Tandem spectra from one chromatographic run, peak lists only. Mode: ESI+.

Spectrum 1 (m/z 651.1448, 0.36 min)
pic 133.087 / 3; pic 198.090 / 4; pic 542.123 / 12
pic 592.109 / 4; pic 615.161 / 100; pic 616.163 / 8
pic 633.190 / 6

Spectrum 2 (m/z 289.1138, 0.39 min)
pic 105.003 / 43; pic 109.916 / 8; pic 112.895 / 57
pic 114.894 / 43; pic 116.891 / 10; pic 138.938 / 5
pic 170.854 / 5; pic 172.854 / 5; pic 206.982 / 8
pic 207.015 / 26; pic 220.944 / 4; pic 230.815 / 4
pic 244.975 / 4; pic 289.111 / 100

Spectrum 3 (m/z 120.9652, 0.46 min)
pic 51.029 / 2; pic 61.046 / 4; pic 61.066 / 11
pic 65.040 / 2; pic 77.041 / 2; pic 79.988 / 9
pic 79.997 / 2; pic 91.057 / 2; pic 93.034 / 1
pic 93.043 / 1; pic 120.967 / 100

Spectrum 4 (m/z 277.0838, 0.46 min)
pic 96.925 / 2; pic 112.895 / 34; pic 136.943 / 2
pic 155.060 / 1; pic 157.045 / 1; pic 195.003 / 1
pic 195.039 / 3; pic 217.087 / 1; pic 219.168 / 1
pic 229.081 / 1; pic 259.127 / 1; pic 277.083 / 100

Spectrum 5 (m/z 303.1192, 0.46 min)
pic 94.929 / 1; pic 122.923 / 1; pic 136.939 / 3
pic 138.938 / 12; pic 169.048 / 1; pic 202.967 / 1
pic 204.925 / 1; pic 204.966 / 1; pic 218.941 / 1
pic 220.940 / 6; pic 258.934 / 2; pic 303.117 / 100

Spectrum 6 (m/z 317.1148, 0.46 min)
pic 135.081 / 1; pic 136.939 / 39; pic 166.950 / 1
pic 218.942 / 21; pic 219.946 / 1; pic 234.917 / 8
pic 256.983 / 2; pic 300.156 / 1; pic 317.114 / 100

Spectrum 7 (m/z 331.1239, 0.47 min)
pic 104.992 / 94; pic 166.948 / 3; pic 271.102 / 100
pic 331.124 / 97

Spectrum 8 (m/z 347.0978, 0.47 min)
pic 120.966 / 100; pic 287.077 / 85; pic 303.023 / 2
pic 329.212 / 2; pic 347.098 / 58

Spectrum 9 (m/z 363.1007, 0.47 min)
pic 114.893 / 1; pic 136.940 / 100; pic 302.020 / 1
pic 303.051 / 30; pic 346.015 / 6

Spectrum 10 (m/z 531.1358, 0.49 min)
pic 303.047 / 1; pic 304.070 / 16; pic 305.072 / 29
pic 305.147 / 1; pic 305.159 / 1; pic 317.106 / 1
pic 433.209 / 1; pic 471.053 / 1; pic 529.434 / 1
pic 531.133 / 100

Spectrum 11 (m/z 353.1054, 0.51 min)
pic 87.977 / 2; pic 104.993 / 9; pic 112.897 / 5
pic 114.892 / 4; pic 152.964 / 2; pic 271.057 / 2
pic 271.104 / 37; pic 293.086 / 48; pic 293.125 / 2
pic 293.225 / 3; pic 309.030 / 1; pic 311.085 / 3
pic 321.854 / 1; pic 353.106 / 100

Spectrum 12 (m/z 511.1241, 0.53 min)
pic 284.892 / 1; pic 284.974 / 3; pic 285.028 / 3
pic 285.102 / 1; pic 285.145 / 4; pic 369.066 / 3
pic 425.123 / 1; pic 427.141 / 3; pic 437.192 / 13
pic 449.111 / 2; pic 451.018 / 1; pic 451.074 / 3
pic 453.167 / 59; pic 511.125 / 100

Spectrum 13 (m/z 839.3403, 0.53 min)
pic 425.135 / 62; pic 451.727 / 1; pic 453.166 / 100
pic 839.338 / 12

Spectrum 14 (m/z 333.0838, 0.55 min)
pic 62.982 / 7; pic 81.068 / 5; pic 104.992 / 9
pic 106.950 / 76; pic 106.995 / 6; pic 234.914 / 7
pic 271.101 / 44; pic 272.106 / 10; pic 273.111 / 14
pic 280.238 / 12; pic 287.071 / 17; pic 287.093 / 7
pic 316.066 / 9; pic 333.083 / 100

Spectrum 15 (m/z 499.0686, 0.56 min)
pic 59.063 / 3; pic 112.894 / 16; pic 261.108 / 2
pic 273.048 / 4; pic 273.058 / 4; pic 338.018 / 3
pic 425.135 / 100; pic 437.030 / 2; pic 437.157 / 2
pic 439.183 / 3; pic 439.207 / 7; pic 481.155 / 4
pic 482.357 / 7; pic 499.064 / 30

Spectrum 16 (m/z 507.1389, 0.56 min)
pic 261.113 / 2; pic 281.087 / 2; pic 409.163 / 5
pic 425.134 / 100; pic 444.978 / 1; pic 447.071 / 2
pic 447.116 / 1; pic 463.068 / 2; pic 507.136 / 11

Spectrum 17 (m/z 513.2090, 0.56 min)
pic 99.091 / 8; pic 124.990 / 4; pic 184.074 / 4
pic 185.011 / 2; pic 233.047 / 3; pic 287.075 / 30
pic 287.159 / 10; pic 369.060 / 3; pic 379.104 / 2
pic 415.227 / 3; pic 437.194 / 20; pic 453.165 / 100
pic 455.168 / 29; pic 495.326 / 4

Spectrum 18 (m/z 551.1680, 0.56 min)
pic 447.116 / 2; pic 453.166 / 100; pic 469.167 / 1
pic 491.126 / 1

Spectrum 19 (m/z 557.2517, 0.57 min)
pic 104.991 / 26; pic 142.132 / 10; pic 143.117 / 61
pic 143.152 / 32; pic 271.100 / 42; pic 331.053 / 8
pic 331.122 / 100; pic 425.138 / 16; pic 426.137 / 6
pic 437.182 / 10; pic 497.066 / 10; pic 497.228 / 23
pic 497.256 / 5; pic 557.253 / 40

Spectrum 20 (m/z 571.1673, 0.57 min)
pic 156.039 / 25; pic 156.074 / 24; pic 156.138 / 28
pic 157.132 / 27; pic 345.035 / 100; pic 437.192 / 73
pic 453.151 / 50; pic 453.177 / 31; pic 454.171 / 66
pic 467.045 / 21; pic 511.114 / 51; pic 511.144 / 17
pic 551.155 / 35; pic 571.171 / 61

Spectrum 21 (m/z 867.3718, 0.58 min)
pic 451.726 / 5; pic 453.164 / 100; pic 454.055 / 8
pic 454.248 / 1; pic 454.393 / 11; pic 454.722 / 9
pic 454.881 / 8; pic 455.062 / 4; pic 867.367 / 15

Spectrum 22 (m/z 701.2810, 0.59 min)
pic 286.272 / 2; pic 295.109 / 2; pic 432.248 / 1
pic 437.192 / 38; pic 453.165 / 100; pic 454.169 / 3
pic 455.172 / 6; pic 475.154 / 2; pic 581.237 / 4
pic 641.263 / 1; pic 701.284 / 29

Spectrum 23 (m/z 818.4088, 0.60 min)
pic 105.071 / 1; pic 119.085 / 9; pic 135.081 / 2
pic 267.121 / 2; pic 281.138 / 6; pic 295.118 / 2
pic 387.180 / 28; pic 397.200 / 2; pic 404.206 / 21
pic 415.211 / 100; pic 432.238 / 61; pic 818.410 / 35

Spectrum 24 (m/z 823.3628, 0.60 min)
pic 409.162 / 25; pic 437.194 / 100; pic 453.168 / 2
pic 823.368 / 38

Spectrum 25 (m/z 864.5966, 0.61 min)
pic 415.219 / 28; pic 416.213 / 28; pic 417.222 / 24
pic 432.241 / 28; pic 433.232 / 30; pic 437.193 / 28
pic 450.266 / 15; pic 451.145 / 33; pic 453.165 / 100
pic 454.176 / 13; pic 478.181 / 28; pic 479.178 / 15
pic 805.155 / 13; pic 864.586 / 21

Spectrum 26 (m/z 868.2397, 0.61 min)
pic 451.727 / 2; pic 452.727 / 1; pic 453.167 / 100
pic 454.171 / 100

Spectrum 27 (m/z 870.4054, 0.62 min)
pic 453.168 / 22; pic 454.172 / 44; pic 455.169 / 100
pic 456.171 / 82

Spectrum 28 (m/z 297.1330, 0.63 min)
pic 105.073 / 3; pic 121.026 / 5; pic 122.031 / 4
pic 133.064 / 71; pic 149.023 / 100; pic 150.025 / 87
pic 151.072 / 3; pic 205.083 / 7; pic 206.087 / 18
pic 279.125 / 10; pic 279.219 / 5; pic 279.234 / 3
pic 280.160 / 38; pic 297.137 / 70

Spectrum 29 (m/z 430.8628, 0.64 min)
pic 119.084 / 10; pic 120.090 / 5; pic 133.064 / 100
pic 135.079 / 7; pic 147.064 / 4; pic 151.077 / 6
pic 279.119 / 27; pic 280.126 / 3; pic 297.133 / 90
pic 395.198 / 3; pic 396.184 / 5; pic 413.189 / 4
pic 414.204 / 15; pic 415.216 / 10

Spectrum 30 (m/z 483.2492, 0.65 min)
pic 69.046 / 25; pic 97.075 / 1; pic 119.085 / 12
pic 135.080 / 3; pic 281.140 / 4; pic 331.133 / 1
pic 332.115 / 1; pic 388.208 / 4; pic 409.172 / 1
pic 410.125 / 1; pic 415.210 / 25; pic 434.158 / 4
pic 466.185 / 14; pic 483.248 / 100

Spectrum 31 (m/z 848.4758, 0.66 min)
pic 119.085 / 14; pic 120.089 / 6; pic 135.080 / 4
pic 281.137 / 7; pic 282.142 / 6; pic 283.143 / 2
pic 295.117 / 2; pic 398.206 / 2; pic 415.210 / 73
pic 416.214 / 100; pic 417.218 / 71; pic 432.237 / 42
pic 433.240 / 57; pic 434.244 / 42

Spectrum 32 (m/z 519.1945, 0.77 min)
pic 303.118 / 1; pic 416.214 / 3; pic 437.192 / 100
pic 453.167 / 1; pic 459.174 / 13; pic 502.285 / 2
pic 519.193 / 22

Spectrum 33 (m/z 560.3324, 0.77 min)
pic 104.109 / 5; pic 119.086 / 2; pic 145.104 / 1
pic 146.097 / 2; pic 184.071 / 18; pic 415.211 / 2
pic 437.175 / 2; pic 437.204 / 3; pic 500.210 / 2
pic 524.315 / 5; pic 542.321 / 44; pic 543.268 / 7
pic 543.370 / 3; pic 560.334 / 100

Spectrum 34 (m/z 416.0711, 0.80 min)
pic 107.086 / 4; pic 108.090 / 2; pic 117.070 / 2
pic 119.086 / 100; pic 120.089 / 66; pic 129.054 / 2
pic 133.065 / 5; pic 134.068 / 3; pic 135.080 / 19
pic 136.084 / 11; pic 281.139 / 5; pic 282.141 / 8
pic 296.119 / 2; pic 398.202 / 4

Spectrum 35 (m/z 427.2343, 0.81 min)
pic 59.062 / 22; pic 185.119 / 1; pic 230.246 / 1
pic 283.184 / 2; pic 284.174 / 2; pic 324.329 / 1
pic 344.981 / 1; pic 365.202 / 1; pic 410.324 / 3
pic 427.234 / 100

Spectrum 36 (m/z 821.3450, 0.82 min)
pic 407.139 / 11; pic 407.181 / 27; pic 435.166 / 3
pic 437.191 / 44; pic 453.166 / 100

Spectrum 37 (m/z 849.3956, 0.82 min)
pic 119.086 / 5; pic 120.088 / 2; pic 281.137 / 2
pic 415.210 / 19; pic 416.214 / 37; pic 417.217 / 37
pic 418.218 / 19; pic 432.236 / 6; pic 433.241 / 12
pic 434.241 / 12; pic 435.161 / 100; pic 435.245 / 6
pic 437.193 / 40; pic 453.167 / 12

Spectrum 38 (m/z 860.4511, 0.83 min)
pic 119.086 / 4; pic 133.101 / 3; pic 135.079 / 1
pic 281.135 / 2; pic 415.210 / 20; pic 429.226 / 100
pic 432.237 / 10; pic 437.200 / 1; pic 445.252 / 2
pic 446.253 / 73; pic 474.259 / 1; pic 860.438 / 60

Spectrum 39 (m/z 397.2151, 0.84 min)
pic 91.054 / 2; pic 107.085 / 3; pic 115.056 / 2
pic 119.085 / 100; pic 133.064 / 13; pic 135.080 / 9
pic 145.102 / 2; pic 171.117 / 2; pic 173.095 / 2
pic 199.109 / 4; pic 207.101 / 5; pic 217.119 / 2
pic 247.135 / 3; pic 263.129 / 11

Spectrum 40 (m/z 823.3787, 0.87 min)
pic 407.184 / 11; pic 408.138 / 1; pic 408.184 / 14
pic 409.168 / 60; pic 415.210 / 2; pic 416.215 / 2
pic 437.193 / 100; pic 438.195 / 22; pic 439.199 / 15
pic 453.166 / 27; pic 454.167 / 11; pic 455.167 / 21
pic 455.250 / 2; pic 823.372 / 95

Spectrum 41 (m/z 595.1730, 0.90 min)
pic 88.113 / 4; pic 317.115 / 44; pic 401.091 / 6
pic 437.190 / 8; pic 453.158 / 2; pic 475.133 / 2
pic 491.116 / 3; pic 491.135 / 1; pic 533.454 / 2
pic 535.159 / 100; pic 539.089 / 2; pic 539.255 / 2
pic 539.280 / 2; pic 595.179 / 20

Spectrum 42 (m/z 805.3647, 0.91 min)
pic 391.180 / 17; pic 407.180 / 3; pic 421.202 / 1
pic 435.166 / 1; pic 435.806 / 1; pic 437.192 / 100
pic 453.166 / 2; pic 805.368 / 40

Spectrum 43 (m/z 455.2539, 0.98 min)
pic 59.063 / 27; pic 455.252 / 100

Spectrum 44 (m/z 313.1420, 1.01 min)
pic 91.055 / 77; pic 119.088 / 4; pic 133.067 / 2
pic 149.023 / 100; pic 205.084 / 32; pic 212.093 / 4
pic 215.141 / 6; pic 239.067 / 8; pic 239.079 / 4
pic 253.133 / 3; pic 271.197 / 3; pic 295.167 / 3
pic 296.261 / 4; pic 313.142 / 58

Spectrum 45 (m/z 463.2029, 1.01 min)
pic 59.063 / 16; pic 163.052 / 2; pic 220.977 / 3
pic 227.010 / 2; pic 342.020 / 3; pic 343.224 / 4
pic 403.213 / 3; pic 422.169 / 10; pic 428.230 / 4
pic 433.191 / 2; pic 433.211 / 3; pic 444.997 / 2
pic 446.218 / 8; pic 463.208 / 100

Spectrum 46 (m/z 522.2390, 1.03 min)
pic 88.111 / 1; pic 105.070 / 9; pic 119.048 / 3
pic 260.991 / 4; pic 265.108 / 4; pic 337.026 / 9
pic 385.165 / 5; pic 393.086 / 33; pic 449.148 / 100
pic 460.186 / 2; pic 461.208 / 2; pic 466.174 / 2
pic 479.217 / 3; pic 505.222 / 59

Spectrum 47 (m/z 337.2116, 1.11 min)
pic 59.063 / 64; pic 105.068 / 2; pic 119.082 / 1
pic 131.088 / 3; pic 133.064 / 11; pic 142.082 / 1
pic 144.096 / 1; pic 157.103 / 1; pic 159.115 / 4
pic 187.113 / 4; pic 216.950 / 2; pic 279.098 / 5
pic 319.258 / 1; pic 337.213 / 100

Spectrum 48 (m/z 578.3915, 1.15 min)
pic 184.073 / 36; pic 502.331 / 4; pic 520.339 / 100
pic 566.321 / 1; pic 578.393 / 19

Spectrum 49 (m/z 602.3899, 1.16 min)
pic 184.073 / 28; pic 526.327 / 3; pic 544.339 / 100
pic 602.392 / 21

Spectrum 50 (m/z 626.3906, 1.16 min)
pic 104.108 / 2; pic 184.073 / 14; pic 550.329 / 7
pic 568.338 / 100; pic 626.392 / 15

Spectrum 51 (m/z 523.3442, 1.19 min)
pic 104.105 / 1; pic 184.072 / 21; pic 185.075 / 11
pic 186.077 / 14; pic 187.079 / 3; pic 450.153 / 1
pic 505.337 / 5; pic 521.662 / 1; pic 521.709 / 1
pic 523.346 / 100

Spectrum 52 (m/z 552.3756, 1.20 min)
pic 104.106 / 2; pic 184.072 / 12; pic 476.304 / 3
pic 476.327 / 4; pic 492.757 / 1; pic 494.325 / 100
pic 544.346 / 1; pic 552.375 / 17

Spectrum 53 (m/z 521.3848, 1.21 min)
pic 86.097 / 4; pic 87.100 / 1; pic 104.108 / 13
pic 105.110 / 4; pic 125.000 / 7; pic 166.063 / 2
pic 184.073 / 100; pic 185.076 / 48; pic 258.111 / 2
pic 337.276 / 1; pic 338.276 / 4; pic 444.263 / 2
pic 503.332 / 45; pic 519.686 / 5

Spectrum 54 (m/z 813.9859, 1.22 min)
pic 184.076 / 4; pic 483.246 / 22; pic 507.248 / 12
pic 520.330 / 7; pic 521.338 / 4; pic 542.321 / 100
pic 543.318 / 13; pic 544.334 / 13; pic 558.352 / 3
pic 566.322 / 60; pic 567.312 / 4; pic 567.326 / 9
pic 590.303 / 3; pic 813.981 / 48

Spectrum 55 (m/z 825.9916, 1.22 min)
pic 483.244 / 20; pic 507.252 / 13; pic 520.336 / 6
pic 531.248 / 11; pic 542.317 / 100; pic 543.319 / 9
pic 544.320 / 4; pic 544.345 / 6; pic 566.318 / 61
pic 567.311 / 4; pic 567.331 / 4; pic 568.336 / 8
pic 590.320 / 42; pic 825.981 / 60

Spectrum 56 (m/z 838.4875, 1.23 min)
pic 424.338 / 11; pic 483.247 / 16; pic 507.249 / 15
pic 520.344 / 9; pic 531.245 / 23; pic 542.324 / 68
pic 543.327 / 27; pic 544.344 / 17; pic 566.323 / 96
pic 567.319 / 34; pic 568.330 / 25; pic 590.321 / 100
pic 591.324 / 41; pic 838.485 / 87

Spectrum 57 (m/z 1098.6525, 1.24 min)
pic 520.340 / 5; pic 542.320 / 6; pic 544.338 / 6
pic 566.321 / 4; pic 568.340 / 4; pic 590.318 / 4
pic 1040.673 / 26; pic 1061.642 / 4; pic 1063.663 / 8
pic 1085.652 / 9; pic 1086.654 / 10; pic 1087.666 / 22
pic 1088.668 / 4; pic 1098.651 / 100

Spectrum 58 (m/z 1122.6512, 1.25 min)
pic 520.338 / 3; pic 544.341 / 3; pic 566.321 / 3
pic 568.342 / 5; pic 590.316 / 7; pic 1062.644 / 4
pic 1063.650 / 4; pic 1064.672 / 100; pic 1087.663 / 9
pic 1109.657 / 6; pic 1110.648 / 6; pic 1111.658 / 6
pic 1111.694 / 5; pic 1122.654 / 60

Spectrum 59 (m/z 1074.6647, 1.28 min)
pic 520.337 / 11; pic 521.341 / 3; pic 542.321 / 9
pic 543.324 / 3; pic 544.336 / 4; pic 566.320 / 3
pic 568.342 / 2; pic 1039.671 / 22; pic 1040.674 / 5
pic 1061.655 / 23; pic 1062.652 / 9; pic 1063.667 / 21
pic 1064.669 / 3; pic 1074.651 / 100

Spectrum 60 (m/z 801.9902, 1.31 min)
pic 104.108 / 2; pic 184.074 / 4; pic 337.284 / 1
pic 483.248 / 17; pic 484.251 / 2; pic 502.338 / 1
pic 520.339 / 29; pic 521.344 / 2; pic 539.316 / 2
pic 542.319 / 100; pic 543.321 / 10; pic 544.331 / 6
pic 544.357 / 2; pic 558.283 / 2

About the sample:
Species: Mus musculus
Study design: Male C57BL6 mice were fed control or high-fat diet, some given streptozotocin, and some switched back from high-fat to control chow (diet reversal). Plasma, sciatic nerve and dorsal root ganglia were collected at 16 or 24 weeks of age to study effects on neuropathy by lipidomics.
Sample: material: plasma; treatment: high-fat diet; strain: C57BL/6; time: 16 weeks of age
Dataset: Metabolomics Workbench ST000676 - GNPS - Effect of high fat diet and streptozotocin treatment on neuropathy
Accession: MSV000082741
